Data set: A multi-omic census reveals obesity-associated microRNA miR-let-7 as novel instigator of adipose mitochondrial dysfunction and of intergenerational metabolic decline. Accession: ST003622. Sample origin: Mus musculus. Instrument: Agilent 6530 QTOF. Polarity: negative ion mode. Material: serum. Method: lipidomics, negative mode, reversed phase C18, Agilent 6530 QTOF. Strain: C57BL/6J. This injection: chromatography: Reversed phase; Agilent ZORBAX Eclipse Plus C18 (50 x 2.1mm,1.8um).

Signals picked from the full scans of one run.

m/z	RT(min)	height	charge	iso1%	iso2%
431.189	0.96	1.5e3	-	-	-
417.036	0.96	1.5e3	-	-	-
195.991	0.96	1.4e3	-	-	-
509.288	0.96	1.4e3	-	-	-
456.996	0.96	1.3e3	-	-	-
464.014	0.96	1.3e3	-	-	-
113.989	0.97	2.3e3	-	-	-
753.188	0.97	2.1e3	-	-	-
311.170	0.97	1.3e3	-	-	-
598.347	0.97	1.2e3	-	-	-
571.323	0.97	1.1e3	-	-	-
430.165	0.97	1.1e3	-	-	-
449.151	0.97	1.1e3	-	-	-
499.175	0.97	2.4e3	-	-	-
450.262	0.97	2.1e3	-	-	-
733.465	0.97	1.7e3	-	-	-
233.026	0.97	1.6e3	-	-	-
653.300	0.97	1.3e3	-	-	-
382.012	0.97	1.2e3	-	-	-
231.048	0.97	1.2e3	-	-	-
329.016	0.97	1.1e3	-	-	-
186.039	0.97	1.1e3	-	-	-
610.352	0.97	1.0e3	-	-	-
335.034	0.98	2.6e3	-	-	-
389.288	0.98	2.5e3	-	-	-
353.219	0.98	2.4e3	-	-	-
630.389	0.98	2.4e3	-	-	-
217.121	0.98	2.1e3	-	-	-
709.418	0.98	1.3e3	-	-	-
302.997	0.98	1.2e3	-	-	-
449.000	0.98	1.2e3	-	-	-
995.036	0.98	1.2e3	-	-	-
155.001	0.99	2.9e3	-	-	-
150.999	0.99	2.4e3	-	-	-
306.026	0.99	2.3e3	-	-	-
545.015	0.99	2.2e3	-	-	-
336.182	0.99	1.9e3	-	-	-
570.317	0.99	1.9e3	-	-	-
340.125	0.99	1.9e3	-	-	-
538.998	0.99	1.7e3	-	-	-
359.185	0.99	1.4e3	-	-	-
600.343	0.99	1.3e3	-	-	-
280.105	0.99	1.1e3	-	-	-
566.329	1.00	1.7e3	-	-	-
499.267	1.00	1.6e3	-	-	-
573.332	1.00	1.4e3	-	-	-
180.972	1.00	1.4e3	-	-	-
982.341	1.00	1.3e3	-	-	-
161.046	1.00	1.2e3	-	-	-
224.024	1.01	2.7e3	-	-	-
235.168	1.01	2.6e3	-	-	-
563.330	1.01	2.4e3	-	-	-
589.369	1.01	2.0e3	-	-	-
138.020	1.01	1.6e3	-	-	-
203.031	1.01	1.4e3	-	-	-
763.477	1.01	1.3e3	-	-	-
202.036	1.01	1.3e3	-	-	-
461.260	1.01	1.2e3	-	-	-
482.152	1.01	1.2e3	-	-	-
375.181	1.02	2.8e3	-	-	-
283.032	1.02	2.7e3	-	-	-
565.329	1.02	1.8e3	-	-	-
337.221	1.02	1.4e3	-	-	-
569.331	1.02	1.3e3	-	-	-
1080.005	1.02	1.3e3	-	-	-
209.153	1.02	1.2e3	-	-	-
475.215	1.02	2.8e3	-	-	-
422.136	1.02	1.5e3	-	-	-
223.141	1.02	1.5e3	-	-	-
365.033	1.02	1.2e3	-	-	-
209.155	1.02	1.2e3	-	-	-
647.347	1.02	1.1e3	-	-	-
197.050	1.03	1.9e3	-	-	-
824.357	1.03	1.8e3	1	40	-
451.272	1.03	1.4e3	-	-	-
599.353	1.03	1.2e3	-	-	-
817.200	1.03	1.1e3	-	-	-
314.982	1.03	1.1e3	-	-	-
181.009	1.04	1.9e3	-	-	-
818.339	1.04	1.8e3	1	52	-
478.284	1.04	1.5e3	-	-	-
573.339	1.04	1.5e3	-	-	-
900.340	1.04	1.4e3	-	-	-
665.395	1.04	1.1e3	-	-	-
160.061	1.04	1.1e3	-	-	-
564.328	1.05	2.1e3	-	-	-
185.154	1.05	2.0e3	-	-	-
353.214	1.05	1.8e3	-	-	-
339.206	1.05	1.4e3	-	-	-
490.282	1.05	1.4e3	-	-	-
760.335	1.06	2.1e3	-	-	-
1179.677	1.06	1.8e3	1	70	-
766.353	1.06	1.4e3	-	-	-
583.296	1.06	1.4e3	-	-	-
774.442	1.06	1.2e3	1	67	-
459.254	1.06	1.1e3	-	-	-
171.167	1.06	1.1e3	-	-	-
718.414	1.07	1.5e3	-	-	-
800.416	1.07	1.4e3	1	50	-
708.350	1.07	2.9e3	-	-	-
1145.677	1.07	2.9e3	1	62	31
425.233	1.07	2.5e3	1	41	-
645.404	1.07	1.7e3	-	-	-
381.247	1.07	1.4e3	-	-	-
455.236	1.07	1.2e3	-	-	-
528.308	1.08	2.7e3	-	-	-
294.180	1.08	1.9e3	-	-	-
267.150	1.08	1.3e3	-	-	-
1203.680	1.08	1.2e3	1	71	-
447.217	1.08	1.1e3	-	-	-
218.999	1.08	1.1e3	-	-	-
784.340	1.09	1.1e3	-	-	-
129.054	1.09	1.1e3	-	-	-
352.213	1.10	2.1e3	-	-	-
220.083	1.10	1.5e3	-	-	-
250.145	1.11	3.0e3	-	-	-
526.290	1.11	2.2e3	-	-	-
519.292	1.11	2.1e3	1	43	-
195.083	1.11	2.1e3	-	-	-
361.162	1.11	1.4e3	-	-	-
311.171	1.11	1.3e3	-	-	-
674.391	1.12	2.1e3	-	-	-
321.217	1.12	2.0e3	-	-	-
756.397	1.12	2.0e3	1	63	-
311.167	1.12	1.4e3	-	-	-
179.013	1.12	1.1e3	-	-	-
449.152	1.12	1.1e3	-	-	-
431.206	1.12	1.3e3	-	-	-
365.261	1.12	1.2e3	-	-	-
423.149	1.12	1.1e3	-	-	-
139.006	1.12	1.1e3	-	-	-
225.005	1.13	2.7e3	-	-	-
155.002	1.13	2.7e3	-	-	-
221.020	1.13	2.3e3	-	-	-
209.005	1.13	1.8e3	-	-	-
486.286	1.13	1.5e3	-	-	-
212.099	1.13	1.5e3	-	-	-
325.183	1.13	1.1e3	-	-	-
465.296	1.13	1.0e3	-	-	-
217.121	1.14	2.1e3	-	-	-
599.327	1.14	1.7e3	-	-	-
133.032	1.14	1.5e3	-	-	-
730.416	1.14	1.4e3	-	-	-
128.034	1.14	1.2e3	-	-	-
233.024	1.15	1.3e3	-	-	-
1073.677	1.16	2.9e3	1	60	-
601.369	1.16	2.1e3	-	-	-
559.293	1.16	1.9e3	1	48	-
135.030	1.16	1.6e3	-	-	-
511.308	1.16	1.6e3	-	-	-
314.982	1.16	1.2e3	-	-	-
800.361	1.16	2.5e3	-	-	-
612.319	1.16	1.6e3	-	-	-
337.229	1.16	1.3e3	-	-	-
303.000	1.17	1.5e3	-	-	-
601.378	1.18	2.4e3	-	-	-
686.383	1.18	1.8e3	-	-	-
876.343	1.18	1.6e3	-	-	-
183.004	1.18	1.2e3	-	-	-
1207.666	1.19	1.9e3	1	67	34
241.213	1.19	1.3e3	-	-	-
1295.685	1.19	1.2e3	1	69	-
609.336	1.19	1.2e3	1	61	-
622.341	1.19	1.1e3	-	-	-
1627.014	1.19	1.1e3	1	102	-
614.363	1.20	2.5e3	1	52	28
1213.684	1.20	2.5e3	1	68	32
794.340	1.20	2.4e3	-	-	-
387.177	1.20	2.3e3	-	-	-
435.250	1.20	1.6e3	-	-	-
431.221	1.20	1.4e3	-	-	-
473.257	1.20	1.2e3	-	-	-
599.338	1.20	1.1e3	-	-	-
517.268	1.20	1.1e3	-	-	-
1289.670	1.20	1.1e3	1	78	-
719.359	1.21	2.0e3	1	43	-
531.326	1.21	2.0e3	-	-	-
532.310	1.21	1.8e3	1	47	-
240.975	1.21	1.8e3	-	-	-
467.284	1.21	1.6e3	-	-	-
249.977	1.21	1.6e3	-	-	-
592.302	1.21	1.2e3	-	-	-
269.131	1.21	1.1e3	-	-	-
253.142	1.21	1.1e3	-	-	-
584.350	1.21	2.7e3	1	43	-
236.974	1.21	1.5e3	-	-	-
515.274	1.21	1.2e3	-	-	-
761.447	1.21	1.1e3	-	-	-
734.320	1.21	1.1e3	-	-	-
502.295	1.22	2.1e3	-	-	-
172.031	1.22	1.5e3	-	-	-
212.101	1.22	1.3e3	-	-	-
795.343	1.22	1.2e3	-	-	-
155.003	1.23	2.5e3	-	-	-
219.000	1.23	1.5e3	-	-	-
1595.020	1.23	1.4e3	-	-	-
337.232	1.23	1.3e3	-	-	-
1100.695	1.23	1.1e3	-	-	-
441.263	1.24	1.7e3	-	-	-
583.359	1.24	1.6e3	-	-	-
197.049	1.25	2.2e3	-	-	-
1157.695	1.25	1.4e3	-	-	-
282.251	1.25	1.2e3	-	-	-
202.036	1.25	1.1e3	-	-	-
1594.016	1.26	2.9e3	-	-	-
236.172	1.26	1.5e3	-	-	-
717.420	1.26	1.4e3	-	-	-
947.608	1.26	1.1e3	1	53	-
317.174	1.26	2.3e3	-	-	-
431.232	1.26	1.8e3	-	-	-
686.371	1.26	1.8e3	-	-	-
61.019	1.26	1.1e3	-	-	-
171.096	1.27	1.8e3	-	-	-
113.071	1.28	2.9e3	-	-	-
401.134	1.28	1.6e3	-	-	-
306.173	1.28	1.6e3	-	-	-
512.323	1.28	1.2e3	-	-	-
365.264	1.29	1.5e3	-	-	-
337.229	1.29	1.4e3	-	-	-
381.252	1.29	1.3e3	-	-	-
236.971	1.29	1.2e3	-	-	-
377.231	1.29	1.2e3	-	-	-
387.200	1.30	2.7e3	-	-	-
247.169	1.30	1.8e3	-	-	-
311.171	1.30	1.3e3	-	-	-
345.243	1.30	1.0e3	-	-	-
397.236	1.31	1.7e3	-	-	-
538.996	1.31	1.4e3	-	-	-
314.980	1.31	1.1e3	-	-	-
417.318	1.31	1.1e3	-	-	-
375.180	1.31	1.5e3	-	-	-
253.035	1.31	1.4e3	-	-	-
543.325	1.32	2.5e3	-	-	-
598.369	1.32	1.3e3	1	53	-
241.216	1.33	1.4e3	-	-	-
267.091	1.33	1.2e3	-	-	-
321.004	1.33	1.1e3	-	-	-
363.176	1.34	2.8e3	-	-	-
292.032	1.34	2.5e3	-	-	-
181.006	1.34	1.1e3	-	-	-
283.263	1.35	2.0e3	-	-	-
415.306	1.35	1.6e3	-	-	-
908.374	1.35	1.1e3	-	-	-
821.358	1.35	1.1e3	-	-	-
826.372	1.36	2.2e3	1	41	-
381.260	1.36	1.6e3	-	-	-
387.180	1.36	1.5e3	-	-	-
581.631	1.36	1.4e3	-	-	-
300.259	1.36	1.4e3	-	-	-
203.029	1.36	1.2e3	-	-	-
634.328	1.36	1.2e3	-	-	-
610.364	1.36	1.1e3	-	-	-
1183.709	1.36	1.1e3	1	66	-
367.231	1.36	2.9e3	-	-	-
506.324	1.36	2.9e3	1	44	-
569.352	1.36	2.0e3	-	-	-
745.370	1.36	1.7e3	1	40	-
902.355	1.36	1.7e3	1	42	-
634.338	1.36	1.4e3	-	-	-
565.193	1.36	1.2e3	-	-	-
820.356	1.37	1.9e3	-	-	-
282.251	1.37	1.4e3	-	-	-
417.234	1.37	1.1e3	-	-	-
483.193	1.38	2.5e3	-	-	-
422.136	1.38	1.1e3	-	-	-
239.124	1.38	1.1e3	-	-	-
373.167	1.39	1.4e3	-	-	-
673.395	1.40	1.8e3	1	62	-
477.184	1.40	1.0e3	-	-	-
221.016	1.41	1.8e3	-	-	-
121.032	1.41	1.7e3	-	-	-
560.297	1.42	1.4e3	-	-	-
225.005	1.44	2.4e3	-	-	-
629.366	1.44	2.1e3	-	-	-
292.026	1.44	1.7e3	-	-	-
219.004	1.44	1.5e3	-	-	-
375.179	1.44	1.2e3	-	-	-
221.023	1.45	1.6e3	-	-	-
540.365	1.45	2.9e3	1	38	-
101.003	1.45	1.9e3	-	-	-
217.122	1.46	2.3e3	-	-	-
277.184	1.46	1.8e3	-	-	-
470.298	1.46	1.4e3	-	-	-
482.151	1.46	1.1e3	-	-	-
425.269	1.47	2.2e3	-	-	-
536.263	1.48	2.2e3	-	-	-
422.140	1.49	1.5e3	-	-	-
569.360	1.50	2.8e3	-	-	-
454.262	1.50	2.6e3	-	-	-
401.133	1.50	1.5e3	-	-	-
301.002	1.50	1.2e3	-	-	-
630.374	1.50	2.2e3	1	49	-
219.006	1.50	1.3e3	-	-	-
155.030	1.50	1.1e3	-	-	-
283.037	1.52	1.3e3	-	-	-
171.098	1.53	1.4e3	-	-	-
389.192	1.55	2.7e3	1	29	-
96.968	1.55	1.3e3	-	-	-
471.197	1.55	1.5e3	-	-	-
387.274	1.56	2.3e3	-	-	-
337.220	1.56	1.3e3	-	-	-
377.091	1.56	1.1e3	-	-	-
134.865	1.57	1.6e3	-	-	-
423.152	1.57	1.5e3	-	-	-
374.993	1.58	2.5e3	-	-	-
436.282	1.59	2.1e3	1	28	-
101.001	1.60	1.7e3	-	-	-
422.147	1.60	1.6e3	-	-	-
455.283	1.60	1.0e3	-	-	-
203.029	1.60	1.1e3	-	-	-
482.155	1.60	1.1e3	-	-	-
179.052	1.61	1.6e3	-	-	-
441.251	1.61	1.2e3	1	35	-
709.019	1.61	1.1e3	-	-	-
253.139	1.61	1.1e3	-	-	-
331.189	1.62	2.3e3	-	-	-
585.345	1.62	2.1e3	1	57	-
158.938	1.62	1.9e3	-	-	-
381.236	1.63	1.2e3	-	-	-
566.380	1.64	1.9e3	1	32	-
361.159	1.64	1.1e3	-	-	-
305.216	1.65	1.6e3	-	-	-
146.972	1.65	1.5e3	-	-	-
379.246	1.65	1.2e3	1	39	-
155.002	1.65	1.8e3	-	-	-
132.868	1.65	1.7e3	-	-	-
308.192	1.65	1.4e3	-	-	-
202.031	1.65	1.1e3	-	-	-
118.970	1.65	1.1e3	-	-	-
213.186	1.66	1.7e3	-	-	-
301.007	1.66	1.2e3	-	-	-
215.035	1.67	1.1e3	-	-	-
621.000	1.68	1.5e3	-	-	-
292.025	1.69	1.4e3	-	-	-
594.375	1.69	1.2e3	-	-	-
664.376	1.69	1.4e3	1	40	-
253.029	1.69	1.2e3	-	-	-
423.149	1.70	1.7e3	-	-	-
375.178	1.70	1.1e3	-	-	-
349.236	1.70	1.0e3	-	-	-
448.174	1.71	1.1e3	-	-	-
221.012	1.72	1.6e3	-	-	-
311.169	1.72	1.1e3	-	-	-
203.027	1.72	1.1e3	-	-	-
454.117	1.73	1.3e3	-	-	-
155.007	1.74	1.5e3	-	-	-
325.184	1.74	1.1e3	-	-	-
541.318	1.74	1.7e3	-	-	-
423.270	1.74	1.7e3	-	-	-
225.003	1.78	2.3e3	-	-	-
234.976	1.78	2.1e3	-	-	-
355.227	1.78	1.4e3	-	-	-
629.192	1.79	1.2e3	-	-	-
269.088	1.79	1.1e3	-	-	-
311.172	1.79	1.0e3	-	-	-
388.030	1.80	1.1e3	-	-	-
113.071	1.82	2.9e3	-	-	-
401.135	1.82	2.2e3	-	-	-
134.046	1.83	1.1e3	-	-	-
195.083	1.84	1.6e3	-	-	-
121.032	1.84	1.6e3	-	-	-
253.032	1.84	1.6e3	-	-	-
910.389	1.84	1.4e3	-	-	-
337.234	1.84	1.3e3	-	-	-
303.002	1.84	1.1e3	-	-	-
240.976	1.84	1.0e3	-	-	-
415.303	1.84	1.8e3	1	34	-
301.003	1.84	1.6e3	-	-	-
227.203	1.84	1.2e3	-	-	-
482.151	1.84	1.2e3	-	-	-
463.287	1.84	1.2e3	-	-	-
218.933	1.85	2.5e3	-	-	-
375.181	1.85	1.2e3	-	-	-
255.010	1.85	1.0e3	-	-	-
508.340	1.86	2.6e3	1	34	-
358.295	1.86	2.4e3	1	37	-
217.121	1.86	2.3e3	-	-	-
828.386	1.86	2.3e3	1	53	-
558.333	1.86	2.2e3	1	40	41
155.001	1.86	1.8e3	-	-	-
101.018	1.86	1.2e3	-	-	-
568.356	1.86	1.1e3	-	-	-
585.377	1.87	2.4e3	-	-	-
221.019	1.87	2.3e3	-	-	-
904.372	1.87	1.8e3	-	-	-
583.643	1.87	1.3e3	-	-	-
314.981	1.87	1.1e3	-	-	-
1187.740	1.87	1.1e3	1	58	52
383.174	1.87	1.1e3	-	-	-
422.138	1.88	1.9e3	-	-	-
636.351	1.88	1.4e3	-	-	-
209.004	1.88	1.4e3	-	-	-
337.231	1.88	1.3e3	-	-	-
172.030	1.88	1.3e3	-	-	-
497.292	1.88	1.2e3	-	-	-
482.154	1.88	1.2e3	-	-	-
642.397	1.88	1.2e3	-	-	-
822.370	1.89	2.2e3	1	43	-
475.210	1.89	2.2e3	-	-	-
101.002	1.89	1.9e3	-	-	-
